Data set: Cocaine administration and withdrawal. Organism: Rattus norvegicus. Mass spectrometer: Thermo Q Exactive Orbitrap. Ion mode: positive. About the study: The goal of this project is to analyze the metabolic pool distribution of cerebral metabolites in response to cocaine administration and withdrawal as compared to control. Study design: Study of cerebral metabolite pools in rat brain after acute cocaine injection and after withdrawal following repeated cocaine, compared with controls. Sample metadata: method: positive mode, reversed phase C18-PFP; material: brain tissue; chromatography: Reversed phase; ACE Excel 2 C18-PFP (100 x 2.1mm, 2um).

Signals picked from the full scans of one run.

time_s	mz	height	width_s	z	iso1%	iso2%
86	709.4	2.9e4	2	-	-	-
86	577.8	2.6e4	2	-	-	-
87	191.9	1.1e5	2	-	-	-
87	299.8	7.5e4	3	1	20	25
87	475.9	3.5e4	3	-	-	-
87	700.1	3.4e4	2	-	-	-
87	479.8	3.2e4	3	-	-	-
87	501.1	2.8e4	2	1	35	-
87	288.2	2.8e4	6	-	-	-
87	657.6	2.6e4	2	-	-	-
87	237.1	5.1e4	2	-	-	-
87	423.9	3.8e4	2	-	-	-
87	191.2	3.2e4	5	-	-	-
87	236.1	2.7e4	3	-	-	-
88	105.1	6.1e4	2	-	-	-
88	389.8	3.0e4	2	-	-	-
88	235.2	2.9e4	2	-	-	-
88	185.2	4.0e4	2	-	-	-
88	202.1	3.3e4	2	-	-	-
88	439.9	3.2e4	2	1	31	-
88	97.9	2.9e4	3	-	-	-
88	130.3	2.6e4	2	-	-	-
88	152.2	3.4e4	2	-	-	-
88	566.8	3.1e4	2	-	-	-
89	138.3	7.6e4	2	-	-	-
89	176.2	5.7e4	2	-	-	-
89	302.9	4.4e4	2	-	-	-
89	171.2	2.6e4	2	-	-	-
89	431.1	4.7e4	3	1	40	-
89	414.5	4.2e4	2	1	25	-
89	330.0	3.0e4	4	-	-	-
89	443.9	3.0e4	3	-	-	-
89	699.0	2.6e4	3	-	-	-
90	89.3	9.4e4	3	-	-	-
90	561.8	6.9e4	3	-	-	-
90	966.6	4.4e4	2	-	-	-
90	417.3	3.7e4	4	-	-	-
90	726.2	2.7e4	2	-	-	-
90	724.0	3.4e4	2	-	-	-
90	319.0	3.2e4	2	-	-	-
90	723.1	3.2e4	3	-	-	-
90	172.7	2.8e4	2	-	-	-
91	375.2	6.4e4	2	1	19	-
91	438.1	3.7e4	3	-	-	-
91	261.2	3.6e4	3	-	-	-
91	379.9	7.5e4	1	1	11	-
91	510.0	6.7e4	3	1	26	-
91	105.2	4.4e4	9	-	-	-
91	245.0	3.3e4	3	-	-	-
91	248.9	2.9e4	4	-	-	-
92	255.6	9.9e4	1	-	-	-
92	257.2	5.5e4	2	1	28	-
92	397.2	3.1e4	2	-	-	-
92	146.2	4.9e4	18	-	-	-
92	540.3	4.0e4	2	1	39	-
93	405.4	6.7e4	2	-	-	-
93	203.1	2.8e4	4	-	-	-
93	241.1	4.0e4	6	-	-	-
93	140.2	3.6e4	2	-	-	-
93	220.1	5.7e4	4	-	-	-
93	284.0	3.9e4	2	-	-	-
93	318.1	3.6e4	2	-	-	-
93	253.1	3.4e4	2	-	-	-
93	364.1	3.3e4	4	-	-	-
93	178.2	3.3e4	2	-	-	-
93	155.2	2.6e4	20	-	-	-
94	271.1	5.4e4	2	-	-	-
94	127.2	5.0e4	20	-	-	-
94	237.1	4.3e4	2	-	-	-
94	182.1	3.3e4	17	-	-	-
94	310.2	3.1e4	7	-	-	-
95	123.1	3.6e4	19	-	-	-
95	189.2	3.6e4	7	-	-	-
95	243.2	3.3e4	2	-	-	-
95	504.8	2.7e4	2	-	-	-
95	472.5	2.7e4	1	1	27	16
95	190.1	3.3e4	4	-	-	-
95	157.2	2.9e4	20	-	-	-
95	124.3	6.6e4	18	-	-	-
95	226.2	4.1e4	2	-	-	-
95	472.9	3.1e4	2	1	24	-
96	466.8	3.3e4	2	-	-	-
96	221.1	4.3e4	3	-	-	-
97	393.1	3.9e4	2	-	-	-
97	259.1	4.7e4	2	-	-	-
97	455.4	2.8e4	4	-	-	-
97	239.1	2.7e4	3	-	-	-
97	234.1	5.8e4	3	-	-	-
97	227.9	5.5e4	2	-	-	-
97	339.2	5.0e4	2	1	25	-
97	253.2	5.0e4	3	-	-	-
97	427.2	3.1e4	2	1	27	-
97	227.1	2.6e4	6	-	-	-
98	311.1	3.2e4	2	-	-	-
98	215.0	3.9e4	2	-	-	-
98	264.1	3.8e4	3	-	-	-
99	95.5	1.1e5	4	-	-	-
99	298.1	4.6e4	2	-	-	-
99	319.3	3.2e4	6	-	-	-
100	179.1	7.8e4	3	-	-	-
100	412.0	5.6e4	2	-	-	-
101	460.2	2.9e4	3	-	-	-
101	339.2	2.7e4	2	-	-	-
101	217.1	6.9e4	8	-	-	-
101	259.1	4.4e4	2	-	-	-
101	374.2	2.6e4	2	1	21	-
102	100.2	7.5e4	3	-	-	-
102	414.1	4.4e4	3	-	-	-
102	80.3	2.7e4	18	-	-	-
102	150.1	1.0e5	2	-	-	-
102	366.1	9.5e4	2	1	25	16
102	413.1	6.2e4	3	-	-	-
102	115.2	4.1e4	20	-	-	-
102	131.2	3.7e4	17	-	-	-
103	165.0	3.5e4	6	-	-	-
103	143.2	2.7e4	21	-	-	-
103	416.8	1.1e5	2	1	24	-
103	243.4	1.1e5	2	-	-	-
103	505.7	4.5e4	3	1	31	-
103	269.0	4.0e4	2	-	-	-
103	442.6	2.8e4	3	-	-	-
103	485.3	2.7e4	3	1	35	-
103	416.3	2.6e4	3	-	-	-
103	551.2	3.1e4	3	1	26	-
104	292.3	2.9e4	2	-	-	-
104	148.1	2.8e4	20	-	-	-
104	196.9	2.7e4	18	-	-	-
105	216.1	9.9e4	2	-	-	-
105	301.0	6.9e4	2	1	17	-
105	346.1	6.0e4	8	-	-	-
105	306.1	3.9e4	3	-	-	-
106	250.1	8.8e4	2	-	-	-
106	201.0	6.6e4	3	-	-	-
106	305.6	5.4e4	3	-	-	-
106	95.4	5.1e4	3	-	-	-
106	184.1	4.9e4	3	-	-	-
106	152.2	4.3e4	18	-	-	-
106	202.0	4.0e4	19	-	-	-
106	445.0	2.8e4	2	-	-	-
106	228.1	3.1e4	3	-	-	-
106	357.8	2.6e4	1	-	-	-
106	651.0	2.6e4	1	1	37	-
107	222.1	3.6e4	6	-	-	-
107	458.0	3.6e4	4	1	24	-
107	237.1	2.8e4	3	-	-	-
107	104.2	2.8e4	19	-	-	-
108	333.2	3.5e4	2	-	-	-
108	251.2	1.1e5	2	1	22	-
108	185.2	6.9e4	6	-	-	-
108	506.0	2.7e4	4	-	-	-
109	257.1	6.8e4	3	-	-	-
109	384.8	5.1e4	2	-	-	-
109	204.2	3.9e4	6	-	-	-
109	161.1	3.4e4	15	-	-	-
109	239.1	9.4e4	2	-	-	-
109	374.0	2.7e4	3	1	25	-
109	413.9	1.1e5	2	1	22	-
109	218.1	4.3e4	4	-	-	-
109	544.2	3.2e4	3	-	-	-
109	452.2	2.8e4	2	1	47	-
110	172.3	1.0e5	2	-	-	-
110	128.3	6.7e4	2	-	-	-
110	586.8	5.2e4	2	1	49	-
110	234.0	5.2e4	2	-	-	-
110	342.0	4.4e4	2	-	-	-
110	151.2	7.5e4	20	-	-	-
110	345.2	5.4e4	2	-	-	-
110	171.1	5.4e4	19	-	-	-
110	144.2	5.4e4	2	-	-	-
110	82.9	4.1e4	3	-	-	-
111	338.0	6.5e4	3	-	-	-
111	336.9	5.5e4	2	-	-	-
111	713.8	4.8e4	2	1	55	-
111	243.2	4.1e4	2	-	-	-
111	509.9	3.1e4	2	-	-	-
112	225.9	9.2e4	2	-	-	-
112	415.9	8.5e4	2	-	-	-
112	227.0	5.9e4	3	-	-	-
112	333.9	5.1e4	2	-	-	-
112	296.9	4.9e4	2	-	-	-
112	299.8	4.7e4	2	-	-	-
112	279.0	4.7e4	3	-	-	-
112	336.2	4.1e4	3	-	-	-
112	246.2	3.8e4	4	-	-	-
112	225.1	1.2e5	2	-	-	-
112	441.7	9.2e4	2	1	28	-
112	363.7	4.0e4	2	-	-	-
112	389.7	3.7e4	3	-	-	-
112	265.0	3.4e4	2	-	-	-
112	121.2	3.3e4	6	-	-	-
112	277.1	8.0e4	2	1	29	-
112	251.1	3.5e4	3	-	-	-
113	362.1	6.9e4	3	-	-	-
113	525.8	3.5e4	2	-	-	-
113	203.1	7.4e4	2	-	-	-
113	221.1	4.4e4	3	-	-	-
113	361.2	4.3e4	4	-	-	-
114	262.1	2.6e4	2	-	-	-
114	101.2	2.6e4	40	-	-	-
114	404.2	4.8e4	3	-	-	-
